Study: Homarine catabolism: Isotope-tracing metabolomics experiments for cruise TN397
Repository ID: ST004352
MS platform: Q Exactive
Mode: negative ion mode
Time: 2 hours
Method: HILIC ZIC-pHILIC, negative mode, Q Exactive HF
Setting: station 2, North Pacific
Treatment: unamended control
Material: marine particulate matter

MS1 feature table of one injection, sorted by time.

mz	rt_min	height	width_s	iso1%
61.0271	22.33	9.7e4	11	-
96.0192	22.33	7.6e4	73	-
176.0570	22.33	7.3e4	6	-
66.0166	22.33	6.1e4	42	-
218.0680	22.33	5.5e4	17	-
146.0463	22.33	5.3e4	19	-
83.0320	22.33	5.1e4	46	-
163.0505	22.33	4.0e4	6	-
94.0035	22.35	1.7e5	50	-
115.0390	22.35	1.6e5	28	-
99.0076	22.37	5.1e4	24	-
61.0034	22.40	1.2e5	20	-
196.0624	22.40	6.5e4	68	-
167.0567	22.40	6.4e4	38	-
230.1045	22.40	5.9e4	50	-
249.9703	22.40	4.8e4	5	-
178.0729	22.40	4.0e4	11	-
283.2645	22.43	5.6e4	30	-
201.0778	22.44	1.3e5	49	-
162.0777	22.44	8.7e4	43	-
164.0651	22.44	6.5e4	56	-
108.0274	22.44	5.0e4	17	-
97.0396	22.46	4.9e5	120	-
123.0553	22.46	4.7e5	199	-
121.0396	22.46	4.2e5	117	-
69.0082	22.46	3.8e5	95	-
162.0665	22.46	3.3e5	132	-
149.0459	22.46	3.2e5	79	-
61.1151	22.46	2.2e5	12	-
104.0243	22.46	1.9e5	24	-
98.0348	22.46	1.8e5	22	-
150.0300	22.46	1.8e5	50	-
178.0615	22.46	1.5e5	42	-
137.0459	22.46	1.4e5	12	-
126.0299	22.46	1.2e5	6	-
216.0888	22.46	1.2e5	51	-
165.0774	22.46	1.2e5	43	-
174.0665	22.46	1.1e5	39	-
191.0569	22.46	1.1e5	22	-
94.0399	22.46	1.0e5	15	-
132.0193	22.46	9.9e4	54	-
174.0778	22.46	9.0e4	19	-
126.0186	22.46	6.8e4	36	-
141.0660	22.46	6.7e4	62	-
96.0444	22.46	6.7e4	48	-
112.0029	22.46	6.2e4	27	-
152.0821	22.46	6.1e4	11	-
209.0677	22.46	4.9e4	9	-
96.0318	22.46	4.5e4	17	-
119.0479	22.46	4.4e4	8	-
159.0668	22.47	3.6e5	50	-
138.0663	22.47	2.5e5	69	-
84.0192	22.47	2.2e5	23	-
117.0197	22.47	1.2e5	19	-
79.0290	22.47	1.2e5	28	-
151.0617	22.47	1.0e5	38	-
213.0737	22.47	8.4e4	9	-
80.0242	22.47	7.1e4	49	-
199.0620	22.47	6.5e4	29	-
225.0891	22.47	5.8e4	23	-
164.0570	22.47	5.1e4	8	-
211.0732	22.47	4.4e4	7	-
61.0174	22.49	4.0e5	7	-
85.0396	22.49	8.1e4	37	-
172.0509	22.49	5.8e4	46	-
182.0465	22.49	4.3e4	4	-
142.0401	22.51	1.0e5	44	-
149.9618	22.52	4.4e4	5	-
84.0273	22.54	1.3e5	71	-
95.0603	22.54	7.2e4	19	-
122.0713	22.54	5.8e4	31	-
180.0409	22.54	5.2e4	14	-
226.0732	22.54	5.0e4	16	-
134.0543	22.54	4.9e4	9	-
139.0139	22.54	4.7e4	18	-
118.0036	22.55	6.4e4	71	-
113.0233	22.55	4.8e4	14	-
93.0194	22.57	8.6e4	26	-
249.9702	22.57	6.3e4	14	-
153.0297	22.57	6.3e4	61	-
255.1000	22.57	5.3e4	15	-
82.0480	22.57	4.8e4	19	-
215.0935	22.57	4.1e4	13	-
137.0346	22.58	2.8e5	111	-
202.0730	22.58	1.6e5	49	-
85.0032	22.58	8.5e4	54	-
116.0343	22.58	8.0e4	46	-
68.0242	22.58	7.4e4	36	-
157.0112	22.58	6.4e4	141	-
232.0839	22.58	6.4e4	41	-
82.9598	22.58	6.2e4	17	-
131.0434	22.58	5.0e4	8	-
152.0457	22.60	2.5e5	48	-
96.0079	22.60	2.5e5	57	-
189.0776	22.60	2.3e5	57	-
61.0088	22.60	1.5e5	14	-
135.0190	22.60	9.6e4	45	-
61.0269	22.60	8.4e4	10	-
112.0141	22.60	7.1e4	32	-
210.0591	22.61	1.9e5	27	-
